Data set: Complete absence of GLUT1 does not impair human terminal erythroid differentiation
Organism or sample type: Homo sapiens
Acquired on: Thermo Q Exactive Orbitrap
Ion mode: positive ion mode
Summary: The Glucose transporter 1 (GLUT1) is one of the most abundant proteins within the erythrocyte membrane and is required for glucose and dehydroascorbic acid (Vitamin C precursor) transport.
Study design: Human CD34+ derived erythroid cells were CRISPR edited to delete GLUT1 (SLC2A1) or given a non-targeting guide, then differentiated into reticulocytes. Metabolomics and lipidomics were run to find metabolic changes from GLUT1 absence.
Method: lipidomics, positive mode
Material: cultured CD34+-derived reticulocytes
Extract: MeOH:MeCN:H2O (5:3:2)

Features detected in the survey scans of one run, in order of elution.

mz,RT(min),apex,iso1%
858.513,2.16,7.2e4,-
407.315,2.16,5.8e4,-
381.315,2.16,3.2e4,-
265.253,2.16,2.8e4,-
175.985,2.16,2.3e4,-
592.397,2.18,2.0e5,32
283.263,2.18,8.9e4,-
920.621,2.18,7.2e4,60
539.478,2.18,4.1e4,-
606.413,2.18,4.1e4,-
200.096,2.18,3.0e4,-
309.227,2.18,2.2e4,-
182.190,2.18,2.1e4,-
478.281,2.18,2.1e4,-
706.501,2.20,1.5e5,-
874.581,2.20,1.2e5,47
776.543,2.20,1.0e5,44
892.590,2.20,1.0e5,53
860.530,2.20,7.4e4,-
445.120,2.20,7.2e4,-
704.486,2.20,6.4e4,-
421.256,2.20,5.1e4,-
900.594,2.20,5.1e4,62
890.574,2.20,3.9e4,-
888.560,2.20,2.7e4,-
772.516,2.23,1.6e5,-
786.527,2.23,8.7e4,50
902.611,2.23,7.1e4,54
459.268,2.23,6.5e4,-
872.564,2.23,5.8e4,59
517.317,2.23,5.3e4,-
385.234,2.23,4.3e4,-
844.568,2.23,3.6e4,76
234.052,2.23,3.1e4,-
283.175,2.23,2.6e4,-
898.580,2.23,2.4e4,-
399.326,2.25,1.6e5,27
340.394,2.25,1.2e5,-
270.279,2.25,8.4e4,-
718.502,2.25,6.4e4,-
421.306,2.25,4.3e4,-
786.493,2.25,3.2e4,-
325.310,2.25,2.7e4,-
237.221,2.25,2.0e4,-
463.378,2.27,1.6e5,-
228.196,2.27,1.5e5,-
856.570,2.27,1.3e5,46
413.341,2.27,1.1e5,-
620.429,2.27,1.1e5,-
141.091,2.27,2.0e4,-
425.290,2.29,1.8e5,-
395.389,2.29,8.8e4,-
314.342,2.29,6.9e4,-
429.089,2.29,6.3e4,-
864.629,2.29,5.4e4,-
904.626,2.29,4.9e4,49
337.274,2.29,2.7e4,-
339.326,2.29,2.2e4,-
150.128,2.31,2.5e4,-
592.433,2.33,2.1e5,-
848.609,2.33,1.2e5,-
404.351,2.33,9.2e4,-
846.587,2.33,8.5e4,-
774.527,2.33,6.6e4,57
634.444,2.33,6.5e4,-
850.618,2.33,4.3e4,-
415.244,2.33,3.5e4,-
489.225,2.33,3.3e4,-
460.398,2.36,1.7e5,-
862.614,2.36,1.5e5,49
688.455,2.36,1.2e5,-
341.305,2.36,1.2e5,-
459.285,2.36,1.2e5,-
399.178,2.36,1.1e5,-
441.224,2.36,9.9e4,-
567.344,2.36,9.5e4,-
507.286,2.36,8.5e4,-
483.272,2.36,7.6e4,-
423.214,2.36,7.3e4,-
381.167,2.36,5.5e4,-
433.254,2.36,4.7e4,-
826.557,2.36,4.7e4,-
447.270,2.36,4.3e4,-
399.228,2.36,4.3e4,-
445.233,2.36,4.3e4,-
389.228,2.36,4.2e4,-
183.102,2.36,4.2e4,-
263.160,2.36,3.8e4,-
377.228,2.36,3.6e4,-
435.270,2.36,3.6e4,-
796.511,2.36,3.5e4,-
489.281,2.36,3.2e4,-
397.141,2.36,3.2e4,-
251.185,2.36,2.8e4,-
379.131,2.36,2.7e4,-
503.296,2.36,2.7e4,-
185.117,2.36,2.6e4,-
445.291,2.36,2.6e4,-
477.281,2.36,2.6e4,-
184.170,2.36,2.5e4,-
883.586,2.36,2.4e4,-
429.260,2.36,2.4e4,-
507.416,2.38,1.4e5,-
449.361,2.38,1.2e5,-
459.305,2.38,8.4e4,-
743.570,2.38,5.6e4,-
463.301,2.38,3.0e4,-
481.400,2.40,4.7e4,-
237.185,2.40,3.2e4,-
336.326,2.42,1.9e5,-
399.326,2.42,1.6e5,-
748.548,2.42,1.1e5,-
325.310,2.42,6.2e4,-
814.522,2.42,5.7e4,-
882.583,2.42,5.4e4,-
581.525,2.42,5.2e4,-
235.169,2.42,3.2e4,-
732.517,2.42,2.9e4,-
365.320,2.44,1.7e5,-
190.050,2.44,1.6e5,-
826.522,2.44,1.5e5,-
139.039,2.44,1.5e5,-
728.521,2.44,1.2e5,47
746.531,2.44,1.1e5,49
786.526,2.44,1.0e5,-
843.656,2.44,8.9e4,-
816.538,2.44,8.0e4,38
311.294,2.44,6.8e4,-
884.601,2.44,6.1e4,61
888.630,2.44,6.1e4,-
467.262,2.44,5.6e4,-
461.361,2.44,4.3e4,-
773.516,2.44,3.8e4,-
161.096,2.44,3.7e4,-
1118.242,2.44,3.7e4,-
193.122,2.44,3.4e4,-
181.122,2.44,3.3e4,-
213.148,2.44,3.3e4,-
1117.242,2.44,3.0e4,-
223.169,2.44,3.0e4,-
294.178,2.44,2.9e4,-
255.195,2.44,2.7e4,-
139.075,2.44,2.5e4,-
782.532,2.46,1.2e5,-
886.616,2.46,1.1e5,49
399.347,2.46,1.1e5,-
457.119,2.46,1.0e5,-
461.398,2.46,9.7e4,-
844.535,2.46,8.9e4,58
241.180,2.46,6.9e4,-
828.574,2.46,5.8e4,-
487.301,2.46,3.8e4,-
976.682,2.46,3.5e4,-
980.278,2.46,3.1e4,91
799.530,2.46,3.1e4,-
966.629,2.48,1.5e5,66
794.531,2.48,1.5e5,-
830.594,2.48,1.3e5,48
843.593,2.48,1.2e5,-
800.542,2.48,8.0e4,-
762.561,2.48,7.7e4,-
633.532,2.48,7.6e4,-
770.496,2.48,5.8e4,-
874.625,2.48,4.9e4,-
868.604,2.48,4.3e4,-
885.548,2.48,4.3e4,-
870.620,2.48,3.8e4,-
171.101,2.48,3.8e4,-
448.269,2.48,3.7e4,-
209.154,2.48,3.7e4,-
155.107,2.48,2.9e4,-
221.117,2.48,2.4e4,-
754.537,2.51,1.4e5,-
717.554,2.51,1.2e5,-
784.547,2.51,1.1e5,50
180.102,2.51,4.9e4,-
934.674,2.53,1.6e5,-
832.613,2.53,1.5e5,50
860.543,2.53,1.1e5,-
822.564,2.53,9.2e4,49
405.300,2.53,7.7e4,-
780.553,2.53,5.2e4,-
216.028,2.53,3.3e4,-
570.456,2.53,3.2e4,-
734.532,2.55,1.5e5,-
948.618,2.55,1.0e5,-
756.517,2.55,9.7e4,-
989.645,2.55,6.5e4,-
413.362,2.55,3.8e4,-
590.478,2.57,9.6e4,-
770.569,2.57,9.5e4,45
631.504,2.57,8.1e4,-
452.395,2.57,2.9e4,-
181.170,2.57,2.8e4,-
780.517,2.59,6.0e4,-
387.289,2.61,2.0e5,29
566.176,2.61,1.6e5,-
441.297,2.61,1.2e5,-
259.169,2.61,1.0e5,-
362.277,2.61,8.8e4,-
385.273,2.61,8.5e4,-
828.536,2.61,8.2e4,-
549.149,2.61,7.0e4,-
843.514,2.61,5.4e4,-
275.164,2.61,4.6e4,-
182.190,2.61,2.9e4,-
257.168,2.61,2.8e4,-
176.983,2.61,2.6e4,-
463.378,2.64,1.0e5,-
821.531,2.64,8.2e4,-
845.531,2.64,6.4e4,-
772.583,2.64,4.4e4,-
251.185,2.64,3.2e4,-
133.142,2.66,2.0e5,-
445.367,2.66,1.8e5,-
699.543,2.66,1.3e5,-
1004.717,2.66,9.0e4,-
829.540,2.66,8.9e4,-
847.548,2.66,8.4e4,-
748.523,2.66,7.5e4,-
762.504,2.66,6.4e4,-
623.572,2.66,5.5e4,-
791.563,2.66,5.5e4,-
417.259,2.66,5.3e4,-
765.524,2.66,5.0e4,-
869.527,2.66,4.8e4,-
377.228,2.66,4.5e4,-
473.286,2.66,4.4e4,-
757.521,2.66,4.3e4,-
850.596,2.66,4.2e4,-
355.070,2.66,4.1e4,-
225.160,2.66,3.5e4,-
134.118,2.66,3.4e4,-
812.577,2.66,3.4e4,-
372.101,2.66,3.4e4,-
373.233,2.66,3.2e4,-
405.259,2.66,3.1e4,-
474.269,2.66,2.8e4,-
491.384,2.68,1.5e5,-
424.426,2.68,1.4e5,-
717.554,2.68,1.2e5,-
419.351,2.68,6.3e4,-
517.312,2.68,3.7e4,-
170.154,2.68,3.2e4,-
431.275,2.68,3.1e4,-
858.632,2.70,1.8e5,-
575.503,2.70,9.2e4,-
861.650,2.70,9.0e4,49
534.452,2.70,9.0e4,-
256.184,2.70,5.4e4,-
365.305,2.70,4.8e4,-
261.180,2.70,4.6e4,-
170.165,2.70,3.5e4,-
260.154,2.70,2.5e4,-
866.588,2.72,1.7e5,52
790.559,2.72,1.4e5,-
601.518,2.72,1.4e5,-
722.509,2.72,7.8e4,-
463.301,2.72,3.6e4,-
195.138,2.72,3.4e4,-
760.512,2.74,9.5e4,-
533.343,2.74,3.3e4,-
884.540,2.77,2.1e5,55
728.521,2.77,1.7e5,47
651.534,2.77,9.3e4,-
679.565,2.77,7.2e4,-
577.518,2.79,2.0e5,-
640.194,2.79,1.8e5,-
827.662,2.79,1.2e5,56
771.623,2.79,1.2e5,-
711.587,2.79,8.6e4,-
611.584,2.79,6.5e4,-
769.608,2.79,5.2e4,-
868.605,2.79,5.2e4,-
483.415,2.81,1.4e5,-
425.362,2.81,1.2e5,-
665.618,2.81,8.5e4,-
194.118,2.81,5.0e4,-
531.326,2.81,4.3e4,-
718.536,2.83,1.9e5,-
653.548,2.83,1.1e5,-
461.361,2.83,6.3e4,-
657.233,2.83,4.6e4,-
776.579,2.85,1.8e5,-
489.146,2.85,1.2e5,-
245.186,2.85,4.4e4,-
1265.815,2.87,9.7e4,-
153.091,2.87,3.9e4,-
702.212,2.89,1.2e5,-
753.614,2.89,1.0e5,-
184.189,2.89,4.8e4,-
981.278,2.91,6.7e4,-
150.128,2.91,4.0e4,-
752.521,2.93,1.5e5,-
892.601,2.93,1.3e5,-
196.143,2.96,1.8e5,-
313.273,2.96,1.4e5,-
857.709,2.96,9.0e4,-
1474.070,2.98,1.3e5,-
918.665,3.00,1.9e5,-
159.041,3.00,1.0e5,-
159.033,3.02,7.5e4,-
361.273,3.04,1.7e5,-
806.603,3.04,1.4e5,-
758.603,3.06,1.8e5,-
341.305,3.06,8.0e4,-
703.214,3.06,6.9e4,-
200.096,3.06,5.3e4,-
158.972,3.08,1.3e5,-
140.986,3.10,2.1e5,-
519.343,3.10,1.4e5,-
157.975,3.10,7.5e4,-
814.553,3.10,6.5e4,-
260.154,3.10,6.5e4,-
438.379,3.10,5.4e4,-
436.342,3.10,4.9e4,-
355.070,3.10,4.3e4,-
290.269,3.10,3.9e4,-
611.539,3.12,1.8e5,47
844.617,3.12,1.2e5,-
260.056,3.12,8.3e4,-
429.240,3.12,6.9e4,-
420.332,3.12,4.3e4,-
296.222,3.12,4.2e4,-
261.180,3.12,4.2e4,-
816.643,3.14,1.7e5,41
263.170,3.14,1.6e5,-
141.983,3.14,1.3e5,-
639.570,3.14,4.9e4,-
205.110,3.14,4.4e4,-
326.378,3.14,4.4e4,-
181.014,3.17,1.6e5,-
634.540,3.17,1.4e5,-
874.666,3.17,9.6e4,-
183.010,3.17,9.3e4,-
241.086,3.17,8.7e4,-
369.352,3.17,8.0e4,-
261.131,3.17,6.4e4,-
613.554,3.17,6.3e4,-
218.070,3.17,4.0e4,-
279.148,3.19,8.6e4,-
401.341,3.19,5.1e4,-
260.117,3.21,1.8e5,-
217.105,3.21,8.5e4,-
637.555,3.21,5.7e4,-
414.270,3.21,4.2e4,-
218.107,3.21,4.2e4,-
790.537,3.21,3.5e4,-
219.090,3.23,1.9e5,13
263.092,3.23,5.6e4,-
273.167,3.23,4.6e4,-
182.022,3.23,4.0e4,-
177.044,3.23,3.7e4,-
216.028,3.23,2.9e4,-
264.172,3.23,2.6e4,-
827.667,3.25,1.0e5,-
852.681,3.25,6.7e4,-
244.061,3.25,4.7e4,-
817.702,3.25,4.0e4,-
172.976,3.25,3.4e4,-
247.114,3.25,3.2e4,-
203.034,3.27,4.8e4,-
176.983,3.27,4.3e4,-
158.049,3.27,2.5e4,-
878.699,3.30,1.5e5,-
222.065,3.32,2.9e4,-
500.129,3.32,2.5e4,-
703.214,3.32,2.4e4,-
201.976,3.34,3.5e4,-
648.627,3.36,1.1e5,-
484.156,3.36,5.5e4,-
221.222,3.36,3.2e4,-
466.145,3.36,3.0e4,-
175.064,3.36,3.0e4,-
217.111,3.36,2.6e4,-
1116.243,3.36,2.1e4,-
906.259,3.38,8.1e4,-
601.487,3.38,6.5e4,59
261.088,3.38,3.0e4,-
738.592,3.41,2.6e4,-
489.225,3.43,1.2e5,-
400.181,3.43,1.2e5,-
980.278,3.43,6.9e4,88
531.273,3.43,2.9e4,-
175.955,3.43,2.9e4,-
355.286,3.43,2.3e4,-
355.070,3.43,2.2e4,-
1118.242,3.43,2.2e4,-
216.053,3.43,2.1e4,-
236.073,3.45,3.8e4,-
367.336,3.45,3.0e4,-
236.012,3.45,2.8e4,-
424.218,3.45,2.8e4,-
471.214,3.47,4.0e4,-
457.137,3.47,2.7e4,-
128.107,3.47,2.2e4,-
483.272,3.49,9.2e4,-
453.225,3.49,3.3e4,-
727.681,3.51,5.9e4,60
216.981,3.51,4.8e4,-
